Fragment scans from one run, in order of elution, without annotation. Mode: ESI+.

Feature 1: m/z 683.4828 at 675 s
109.104 14
133.088 16
151.155 15
173.122 14
195.138 24
265.200 15
271.052 16
385.356 14
423.761 16
439.212 23
445.382 14
525.580 14
528.401 14
551.322 23
563.505 14
615.492 100
616.502 57
616.629 18
616.681 14
617.502 28
617.580 15
681.490 15

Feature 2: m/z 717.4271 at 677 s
117.093 20
123.117 17
184.078 16
193.160 17
221.839 18
225.072 14
257.255 17
282.274 16
318.243 15
351.182 15
367.703 19
441.217 21
456.208 19
475.285 19
497.278 100
498.281 52
575.502 38
576.505 23
606.302 19
660.336 15
662.363 17
717.428 63

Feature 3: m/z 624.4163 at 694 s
87.043 7
176.080 4
206.973 3
226.961 3
262.256 4
331.950 4
393.970 4
413.975 4
415.969 6
439.208 7
475.994 6
495.265 22
496.270 7
497.273 4
540.008 13
541.006 5
551.324 13
552.325 6
558.013 12
607.383 7
622.029 100
622.366 4

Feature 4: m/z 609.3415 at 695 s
83.083 14
87.046 14
129.058 14
138.139 14
157.124 13
210.100 12
244.980 14
261.082 17
275.123 12
294.210 16
312.291 14
323.195 25
384.156 14
439.217 14
484.075 14
531.820 13
537.473 13
558.003 14
580.564 13
607.500 14
607.632 13
609.338 100

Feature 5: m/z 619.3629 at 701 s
115.074 26
161.133 27
174.178 32
181.100 28
184.071 34
219.172 41
230.925 27
250.253 31
253.104 26
261.143 29
264.265 27
287.941 30
331.950 45
351.959 28
393.973 38
395.968 32
455.986 40
476.980 26
477.997 37
540.011 79
558.014 37
619.358 100

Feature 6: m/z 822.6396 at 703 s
87.045 12
115.079 12
158.905 12
169.193 13
204.132 16
235.137 12
247.244 13
252.267 13
264.268 25
265.271 18
282.283 15
429.279 13
459.777 12
490.895 14
559.492 12
568.353 16
616.607 22
628.593 26
630.596 13
696.068 16
698.451 13
822.640 100

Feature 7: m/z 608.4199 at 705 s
87.045 3
102.092 3
123.941 3
135.112 3
151.146 3
189.094 3
193.081 3
197.135 3
200.952 3
251.242 3
264.262 3
282.280 5
288.192 3
374.058 3
406.777 3
439.341 3
475.185 3
494.716 3
532.888 3
605.472 6
606.642 3
608.419 100

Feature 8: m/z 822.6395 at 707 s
99.089 7
117.097 6
123.116 5
157.128 8
184.082 6
221.150 6
232.123 6
238.250 7
250.203 7
255.189 7
258.166 7
264.266 6
270.248 5
277.286 7
287.686 9
305.972 6
349.158 5
424.370 6
447.835 7
759.152 6
820.549 7
822.638 100

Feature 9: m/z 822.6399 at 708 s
115.074 10
157.125 16
177.120 10
179.067 11
216.928 9
236.147 8
237.159 9
305.976 12
345.043 9
411.319 8
429.282 11
430.271 8
582.351 9
586.443 12
625.414 9
629.622 11
632.289 9
646.604 12
761.501 10
820.407 8
821.058 9
822.640 100

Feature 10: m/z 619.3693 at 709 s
97.071 27
117.098 20
123.932 20
183.010 24
264.264 30
283.255 23
391.979 43
393.969 70
414.041 21
456.000 21
474.318 39
476.012 29
477.993 51
491.313 22
515.327 20
540.003 100
558.013 35
573.339 20
577.454 24
602.029 35
615.477 24
619.364 99

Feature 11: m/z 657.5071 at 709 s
95.088 12
97.073 13
155.149 11
165.114 10
211.135 10
222.230 12
228.208 12
251.050 11
263.242 10
339.194 11
339.287 16
362.147 14
375.248 10
474.293 17
484.394 10
501.469 11
530.373 12
556.970 12
602.510 13
617.481 10
634.651 12
657.504 100

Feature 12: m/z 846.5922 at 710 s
87.048 25
137.132 18
158.965 16
203.126 35
217.781 21
258.148 47
259.789 15
260.166 100
261.163 44
265.268 16
288.196 15
296.201 14
337.209 16
341.229 14
395.201 15
476.347 17
648.608 15
758.715 17
807.995 44
843.647 15
844.039 15
844.345 16

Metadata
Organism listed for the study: Homo sapiens
Mass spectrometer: maXis
Preparation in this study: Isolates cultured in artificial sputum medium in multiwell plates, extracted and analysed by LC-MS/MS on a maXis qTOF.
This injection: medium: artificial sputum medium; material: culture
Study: CF Strains ASM Media
Keywords: Cystic Fibrosis, isolates, pathogen
MassIVE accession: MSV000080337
